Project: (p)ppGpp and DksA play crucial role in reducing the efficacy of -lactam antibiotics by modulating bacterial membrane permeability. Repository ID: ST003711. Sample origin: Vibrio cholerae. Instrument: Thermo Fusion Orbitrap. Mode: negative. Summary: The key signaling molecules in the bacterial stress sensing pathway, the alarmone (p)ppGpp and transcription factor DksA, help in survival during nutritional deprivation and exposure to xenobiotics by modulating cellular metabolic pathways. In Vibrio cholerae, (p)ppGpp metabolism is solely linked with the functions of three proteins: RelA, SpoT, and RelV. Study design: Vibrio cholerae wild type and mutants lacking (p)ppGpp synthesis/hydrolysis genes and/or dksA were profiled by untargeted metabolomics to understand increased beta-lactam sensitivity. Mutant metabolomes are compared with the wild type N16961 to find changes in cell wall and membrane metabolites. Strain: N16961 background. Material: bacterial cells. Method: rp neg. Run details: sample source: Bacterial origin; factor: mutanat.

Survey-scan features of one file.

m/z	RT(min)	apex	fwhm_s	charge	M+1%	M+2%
446.988	9.77	2.7e4	37	-	-	-
553.011	9.77	2.7e4	52	-	-	-
645.036	9.77	2.7e4	34	-	-	-
595.039	9.77	2.6e4	39	-	-	-
489.016	9.77	2.6e4	34	-	-	-
697.048	9.77	2.6e4	36	-	-	-
543.026	9.77	2.6e4	39	-	-	-
533.022	9.77	2.5e4	37	-	-	-
535.021	9.77	2.5e4	50	-	-	-
512.998	9.77	2.5e4	64	-	-	-
509.004	9.77	2.5e4	45	-	-	-
697.012	9.77	2.4e4	34	-	-	-
499.002	9.77	2.4e4	87	-	-	-
406.976	9.77	2.2e4	11	-	-	-
607.020	9.77	2.2e4	43	-	-	-
478.994	9.77	2.2e4	54	-	-	-
659.015	9.77	2.0e4	39	-	-	-
599.033	9.77	1.9e4	43	-	-	-
539.032	9.77	1.9e4	34	-	-	-
627.008	9.77	1.9e4	48	-	-	-
515.031	9.77	1.9e4	29	-	-	-
657.036	9.77	1.8e4	34	-	-	-
571.039	9.77	1.7e4	29	-	-	-
398.987	9.77	1.7e4	20	-	-	-
667.021	9.77	1.6e4	43	-	-	-
459.327	9.77	1.6e4	16	-	-	-
577.047	9.77	1.6e4	45	-	-	-
623.014	9.77	1.6e4	37	-	-	-
460.987	9.77	1.4e4	11	-	-	-
299.919	9.77	1.3e4	16	-	-	-
641.060	9.77	1.3e4	16	-	-	-
687.008	9.80	3.7e4	39	-	-	-
507.007	9.80	3.0e4	41	-	-	-
681.017	9.80	2.8e4	39	-	-	-
519.007	9.80	2.5e4	43	-	-	-
617.024	9.80	2.4e4	39	-	-	-
560.998	9.80	2.4e4	41	-	-	-
679.057	9.80	2.4e4	30	-	-	-
629.005	9.80	2.3e4	41	-	-	-
589.030	9.80	2.2e4	37	-	-	-
516.993	9.80	2.1e4	77	-	-	-
675.027	9.80	2.0e4	29	-	-	-
593.005	9.80	1.9e4	61	-	-	-
607.038	9.80	1.7e4	29	-	-	-
727.039	9.80	1.5e4	29	-	-	-
543.007	9.83	3.4e4	39	-	-	-
511.001	9.83	3.2e4	39	-	-	-
466.994	9.83	3.0e4	37	-	-	-
523.304	9.83	2.8e4	9	-	-	-
611.014	9.83	2.7e4	48	-	-	-
557.004	9.83	2.6e4	45	-	-	-
733.029	9.83	2.5e4	37	-	-	-
677.042	9.83	2.3e4	34	-	-	-
506.989	9.83	2.3e4	50	-	-	-
729.018	9.83	2.2e4	34	-	-	-
580.987	9.83	1.8e4	41	-	-	-
612.993	9.83	1.7e4	39	-	-	-
475.000	9.86	3.5e4	34	-	-	-
551.013	9.86	3.5e4	30	-	-	-
531.007	9.86	3.3e4	43	-	-	-
410.988	9.86	3.3e4	27	-	-	-
564.992	9.86	2.9e4	41	-	-	-
249.153	9.86	2.8e4	11	-	-	-
513.018	9.86	2.6e4	78	-	-	-
541.011	9.86	2.6e4	43	-	-	-
695.033	9.86	2.6e4	41	-	-	-
559.001	9.86	2.4e4	45	-	-	-
532.986	9.86	2.3e4	39	-	-	-
602.989	9.86	2.3e4	39	-	-	-
571.019	9.86	2.2e4	34	-	-	-
544.986	9.86	2.1e4	37	-	-	-
639.027	9.86	1.9e4	43	-	-	-
588.992	9.86	1.9e4	39	-	-	-
699.008	9.86	1.8e4	39	-	-	-
565.028	9.86	1.7e4	29	-	-	-
618.984	9.86	1.7e4	16	-	-	-
620.999	9.86	1.7e4	50	-	-	-
646.995	9.86	1.6e4	30	-	-	-
631.040	9.86	1.4e4	20	-	-	-
653.024	9.86	1.4e4	20	-	-	-
578.989	9.86	1.4e4	34	-	-	-
615.026	9.86	1.3e4	21	-	-	-
378.981	9.89	3.3e4	9	-	-	-
528.992	9.89	2.5e4	43	-	-	-
353.216	9.89	2.3e4	43	-	-	-
719.014	9.89	2.2e4	37	-	-	-
667.001	9.89	2.1e4	36	-	-	-
358.975	9.89	1.9e4	11	-	-	-
625.029	9.89	1.8e4	39	-	-	-
556.987	9.89	1.8e4	32	-	-	-
570.983	9.89	1.5e4	29	-	-	-
610.995	9.89	1.5e4	20	-	-	-
536.981	9.89	1.5e4	34	-	-	-
496.985	9.89	1.5e4	27	-	-	-
603.045	9.89	1.3e4	30	-	-	-
596.998	9.92	2.8e4	39	-	-	-
472.984	9.92	2.7e4	29	-	-	-
524.998	9.92	2.6e4	46	-	-	-
500.979	9.92	2.3e4	39	-	-	-
634.995	9.92	2.3e4	43	-	-	-
693.017	9.92	1.9e4	32	-	-	-
482.261	9.92	1.9e4	11	-	-	-
704.998	9.92	1.9e4	23	-	-	-
621.036	9.92	1.8e4	37	-	-	-
452.978	9.92	1.8e4	21	-	-	-
640.986	9.92	1.7e4	21	-	-	-
603.025	9.92	1.7e4	34	-	-	-
657.017	9.92	1.7e4	37	-	-	-
737.004	9.92	1.6e4	27	-	-	-
675.008	9.92	1.4e4	25	-	-	-
715.002	9.92	1.4e4	34	-	-	-
651.007	9.92	1.3e4	30	-	-	-
813.490	9.95	2.8e4	43	-	-	-
484.985	9.95	2.6e4	37	-	-	-
536.998	9.95	2.4e4	41	-	-	-
563.015	9.95	2.4e4	70	-	-	-
492.991	9.95	2.3e4	46	-	-	-
583.019	9.95	2.3e4	50	-	-	-
773.471	9.95	2.2e4	39	-	-	-
545.024	9.95	2.2e4	66	-	-	-
855.462	9.95	2.1e4	34	-	-	-
625.011	9.95	2.0e4	43	-	-	-
576.992	9.95	1.8e4	39	-	-	-
240.991	9.95	1.3e4	57	-	-	-
526.977	9.95	1.2e4	16	-	-	-
546.983	9.95	1.2e4	25	-	-	-
635.052	9.95	1.2e4	11	-	-	-
594.983	9.95	1.2e4	16	-	-	-
569.003	9.98	3.1e4	32	-	-	-
504.991	9.98	2.9e4	37	-	-	-
751.020	9.98	2.0e4	34	-	-	-
582.983	9.98	1.6e4	29	-	-	-
608.999	9.98	1.6e4	39	-	-	-
228.991	9.98	1.5e4	34	-	-	-
272.997	9.98	1.4e4	28	-	-	-
765.035	9.98	1.3e4	27	-	-	-
554.988	9.98	1.3e4	23	-	-	-
679.001	9.98	1.3e4	29	-	-	-
783.026	9.98	1.3e4	16	-	-	-
510.982	9.98	1.2e4	27	-	-	-
512.979	9.98	1.2e4	12	-	-	-
247.001	9.98	1.2e4	23	-	-	-
187.942	10.01	2.2e4	62	-	-	-
718.539	10.01	2.0e4	30	-	-	-
542.989	10.01	1.9e4	50	-	-	-
671.033	10.01	1.7e4	36	-	-	-
574.996	10.01	1.6e4	45	-	-	-
639.007	10.01	1.5e4	41	-	-	-
731.014	10.01	1.5e4	27	-	-	-
643.002	10.01	1.4e4	41	-	-	-
655.020	10.01	1.2e4	18	-	-	-
589.010	10.04	2.7e4	36	-	-	-
548.998	10.04	2.6e4	45	-	-	-
581.005	10.04	2.4e4	70	-	-	-
277.145	10.04	2.3e4	7	-	-	-
601.010	10.04	2.1e4	39	-	-	-
713.023	10.04	2.1e4	34	-	-	-
586.994	10.04	2.0e4	36	-	-	-
607.001	10.04	1.9e4	32	-	-	-
566.988	10.04	1.8e4	34	-	-	-
251.093	10.04	1.4e4	21	-	-	-
800.489	10.04	1.2e4	16	-	-	-
695.014	10.04	1.0e4	20	-	-	-
918.471	10.07	2.5e4	37	-	-	-
621.016	10.07	1.8e4	36	-	-	-
522.982	10.07	1.6e4	20	-	-	-
428.978	10.07	1.5e4	7	-	-	-
440.978	10.07	1.4e4	12	-	-	-
665.023	10.07	1.2e4	21	-	-	-
658.995	10.07	9.1e3	18	-	-	-
285.207	10.10	2.0e4	14	-	-	-
614.989	10.10	1.8e4	37	-	-	-
677.023	10.10	1.4e4	16	-	-	-
769.011	10.10	1.2e4	21	-	-	-
742.540	10.13	3.5e4	39	1	54	-
267.197	10.13	3.2e4	7	-	-	-
702.508	10.13	2.6e4	34	1	47	-
718.527	10.13	1.6e4	7	-	-	-
730.540	10.13	1.6e4	48	-	-	-
307.138	10.13	1.2e4	14	-	-	-
844.466	10.13	1.2e4	18	-	-	-
749.525	10.13	1.1e4	41	-	-	-
789.481	10.13	1.0e4	34	-	-	-
745.029	10.13	1.0e4	11	-	-	-
673.011	10.13	9.9e3	14	-	-	-
777.504	10.16	3.4e4	29	1	42	-
772.467	10.16	3.4e4	34	-	-	-
269.212	10.16	3.3e4	7	-	-	-
483.273	10.16	3.0e4	48	-	-	-
799.486	10.16	2.4e4	34	-	-	-
619.001	10.16	1.8e4	32	-	-	-
683.013	10.16	1.1e4	25	-	-	-
774.462	10.16	9.7e3	12	-	-	-
509.289	10.19	1.8e4	62	-	-	-
306.999	10.19	1.1e4	44	-	-	-
415.001	10.19	8.7e3	36	-	-	-
707.014	10.19	8.3e3	27	-	-	-
676.493	10.22	3.3e4	39	1	42	-
735.482	10.22	1.3e4	28	-	-	-
218.989	10.22	1.1e4	14	-	-	-
734.507	10.22	8.9e3	51	-	-	-
232.932	10.22	7.8e3	99	-	-	-
291.161	10.25	8.4e3	23	-	-	-
323.223	10.28	1.9e4	7	-	-	-
453.226	10.28	1.3e4	12	-	-	-
980.664	10.31	3.4e4	9	-	-	-
323.107	10.31	2.5e4	7	-	-	-
70.117	10.36	1.2e4	7	-	-	-
271.228	10.36	9.2e3	12	-	-	-
484.276	10.36	6.2e3	7	-	-	-
150.999	10.39	5.2e3	14	-	-	-
382.131	10.42	2.2e4	11	-	-	-
718.529	10.42	1.2e4	25	-	-	-
784.510	10.45	1.6e4	11	-	-	-
355.112	10.45	1.5e4	12	-	-	-
986.654	10.45	1.1e4	12	-	-	-
321.153	10.45	1.1e4	23	-	-	-
371.244	10.45	8.2e3	18	-	-	-
547.020	10.45	7.8e3	7	-	-	-
427.111	10.45	7.0e3	7	-	-	-
324.990	10.45	6.0e3	18	-	-	-
301.012	10.45	6.0e3	21	-	-	-
194.924	10.45	5.8e3	25	-	-	-
533.042	10.45	4.9e3	23	-	-	-
788.478	10.48	3.2e4	27	-	-	-
723.499	10.48	6.6e3	37	-	-	-
142.992	10.48	6.3e3	28	-	-	-
399.009	10.48	5.9e3	39	-	-	-
531.026	10.48	5.7e3	21	-	-	-
144.066	10.48	5.6e3	18	-	-	-
677.025	10.48	5.6e3	16	-	-	-
447.008	10.48	5.5e3	14	-	-	-
660.461	10.51	2.3e4	23	1	42	-
650.440	10.51	1.0e4	9	-	-	-
287.033	10.51	7.5e3	23	-	-	-
406.996	10.51	6.8e3	12	-	-	-
701.023	10.51	6.3e3	18	-	-	-
204.993	10.51	6.0e3	23	-	-	-
426.982	10.51	5.4e3	14	-	-	-
317.023	10.51	5.2e3	21	-	-	-
870.528	10.51	5.0e3	18	-	-	-
387.115	10.51	4.9e3	12	-	-	-
161.045	10.51	4.8e3	14	-	-	-
313.238	10.54	2.9e4	7	-	-	-
377.273	10.54	1.7e4	53	-	-	-
620.438	10.54	1.7e4	44	-	-	-
508.222	10.54	1.5e4	11	-	-	-
141.056	10.54	1.0e4	123	-	-	-
761.459	10.54	8.0e3	57	-	-	-
211.000	10.54	7.9e3	99	-	-	-
563.032	10.54	6.3e3	12	-	-	-
231.006	10.54	6.2e3	25	-	-	-
631.435	10.54	5.8e3	28	-	-	-
429.017	10.54	5.6e3	23	-	-	-
329.004	10.54	5.5e3	12	-	-	-
824.468	10.57	2.1e4	41	-	-	-
733.503	10.57	1.8e4	67	-	-	-
295.228	10.57	1.7e4	16	-	-	-
785.459	10.57	1.3e4	44	-	-	-
784.512	10.57	1.1e4	11	-	-	-
229.108	10.57	8.3e3	11	-	-	-
267.006	10.57	6.7e3	27	-	-	-
420.992	10.57	6.6e3	18	-	-	-
397.010	10.57	6.6e3	16	-	-	-
375.006	10.57	5.8e3	20	-	-	-
466.996	10.57	5.5e3	7	-	-	-
657.450	10.60	1.0e4	44	-	-	-
137.035	10.60	8.0e3	14	-	-	-
333.018	10.60	6.4e3	25	-	-	-
399.026	10.60	6.3e3	11	-	-	-
533.005	10.60	6.2e3	14	-	-	-
529.011	10.60	6.2e3	20	-	-	-
856.466	10.60	6.0e3	11	-	-	-
255.006	10.60	5.6e3	19	-	-	-
148.919	10.60	5.2e3	7	-	-	-
671.466	10.63	3.1e4	44	1	46	-
617.419	10.63	1.2e4	34	-	-	-
218.989	10.63	1.0e4	16	-	-	-
758.486	10.63	9.8e3	35	-	-	-
746.452	10.63	8.3e3	35	-	-	-
419.013	10.63	5.6e3	7	-	-	-
453.271	10.66	1.3e4	11	-	-	-
662.271	10.66	8.7e3	16	-	-	-
248.922	10.66	5.4e3	14	-	-	-
648.461	10.66	5.4e3	14	-	-	-
762.439	10.69	3.2e4	9	1	49	-
312.635	10.69	2.9e4	16	-	-	-
309.713	10.69	2.8e4	16	-	-	-
311.240	10.69	1.8e4	12	-	-	-
287.013	10.69	7.4e3	11	-	-	-
447.144	10.72	3.1e4	12	-	-	-
183.012	10.72	2.7e4	14	-	-	-
311.118	10.72	2.5e4	14	-	-	-
311.222	10.72	2.0e4	9	-	-	-
549.245	10.72	1.8e4	9	-	-	-
369.127	10.72	1.4e4	12	-	-	-
396.146	10.72	1.4e4	14	-	-	-
645.327	10.72	1.2e4	7	-	-	-
136.891	10.72	7.1e3	12	-	-	-
393.278	10.75	2.9e4	7	-	-	-
309.718	10.75	2.1e4	9	-	-	-
312.630	10.75	2.0e4	9	-	-	-
477.343	10.75	1.6e4	7	-	-	-
408.224	10.75	1.5e4	12	-	-	-
77.917	10.75	1.2e4	7	-	-	-
441.127	10.75	7.7e3	11	-	-	-
431.558	10.75	7.6e3	9	-	-	-
511.002	10.75	4.3e3	11	-	-	-
438.263	10.78	1.6e4	7	-	-	-
421.188	10.78	1.1e4	7	-	-	-
111.271	10.78	4.7e3	7	-	-	-
674.476	10.81	1.7e4	27	1	47	-
974.653	10.81	1.5e4	14	1	84	-
998.654	10.81	1.2e4	12	-	-	-
321.210	10.81	6.5e3	23	-	-	-
468.992	10.81	6.1e3	19	-	-	-
299.260	10.84	2.6e4	9	-	-	-
565.011	10.84	6.5e3	18	-	-	-
311.236	10.87	1.3e4	9	-	-	-
747.455	10.87	7.9e3	23	-	-	-
356.999	10.87	7.2e3	9	-	-	-
615.045	10.87	5.8e3	11	-	-	-
401.042	10.87	5.6e3	28	-	-	-
470.989	10.87	5.3e3	16	-	-	-
327.164	10.87	4.9e3	9	-	-	-
289.012	10.87	4.7e3	14	-	-	-
549.245	10.90	2.0e4	9	-	-	-
401.006	10.90	9.8e3	20	-	-	-
318.982	10.90	9.4e3	39	-	-	-
361.010	10.90	7.5e3	62	-	-	-
389.210	10.90	7.5e3	44	-	-	-
389.005	10.90	7.5e3	66	-	-	-
294.182	10.90	6.1e3	18	-	-	-
655.002	10.90	4.8e3	18	-	-	-
464.278	10.93	2.3e4	12	-	-	-
751.488	10.93	1.4e4	35	1	48	-
569.023	10.93	9.4e3	64	-	-	-
701.023	10.93	8.5e3	9	-	-	-
348.993	10.93	7.7e3	43	-	-	-
449.006	10.93	6.3e3	66	-	-	-
749.473	10.93	6.3e3	14	-	-	-
545.025	10.93	5.3e3	14	-	-	-
411.007	10.93	4.9e3	14	-	-	-
606.414	10.96	2.1e4	9	-	-	-
497.005	10.96	8.6e3	30	-	-	-
581.023	10.96	7.9e3	11	-	-	-
481.029	10.96	7.3e3	30	-	-	-
437.003	10.96	7.0e3	73	-	-	-
392.997	10.96	6.9e3	44	-	-	-
547.021	10.96	6.3e3	14	-	-	-
531.026	10.96	5.8e3	11	-	-	-
696.480	10.96	5.8e3	14	-	-	-
547.001	10.96	5.1e3	11	-	-	-
577.012	10.96	4.7e3	16	-	-	-
725.472	10.99	1.7e4	16	1	36	-
798.452	10.99	1.3e4	16	1	77	-
218.989	10.99	1.2e4	21	-	-	-
281.249	10.99	1.0e4	9	-	-	-
433.012	10.99	9.7e3	78	-	-	-
103.003	10.99	6.7e3	35	-	-	-
822.452	10.99	6.5e3	12	-	-	-
415.021	10.99	6.5e3	78	-	-	-
595.022	10.99	6.5e3	39	-	-	-
430.995	10.99	6.0e3	18	-	-	-
495.008	10.99	5.5e3	12	-	-	-
645.019	10.99	5.3e3	21	-	-	-
368.979	10.99	5.2e3	12	-	-	-
563.032	10.99	5.1e3	14	-	-	-
235.000	10.99	5.0e3	11	-	-	-
361.167	11.01	2.6e4	9	-	-	-
700.492	11.01	1.5e4	16	1	49	-
396.991	11.01	6.8e3	14	-	-	-
267.010	11.01	4.3e3	16	-	-	-
529.305	11.04	3.0e4	7	-	-	-
144.066	11.04	7.4e3	55	-	-	-
310.997	11.04	5.0e3	12	-	-	-
325.259	11.07	2.0e4	16	-	-	-
134.894	11.10	3.5e4	18	-	-	-
323.629	11.10	1.7e4	16	-	-	-
326.751	11.10	1.7e4	16	-	-	-
325.129	11.10	1.6e4	18	-	-	-
325.117	11.10	1.6e4	16	-	-	-
136.892	11.10	1.1e4	16	-	-	-
338.188	11.10	8.1e3	21	-	-	-
988.669	11.13	1.2e4	16	1	75	-
664.287	11.13	5.8e3	9	-	-	-
81.421	11.13	5.4e3	7	-	-	-
758.490	11.16	3.1e4	43	1	49	-
325.112	11.16	2.7e4	12	-	-	-
461.159	11.16	2.5e4	11	-	-	-
325.253	11.16	2.1e4	11	-	-	-
742.540	11.16	1.6e4	30	-	-	-
218.988	11.16	9.6e3	28	-	-	-
325.124	11.16	8.9e3	12	-	-	-
383.143	11.16	8.3e3	11	-	-	-
775.546	11.16	6.8e3	14	-	-	-
317.023	11.16	6.8e3	25	-	-	-
505.332	11.16	6.7e3	16	-	-	-
171.066	11.16	6.3e3	59	-	-	-
130.929	11.16	5.4e3	14	-	-	-
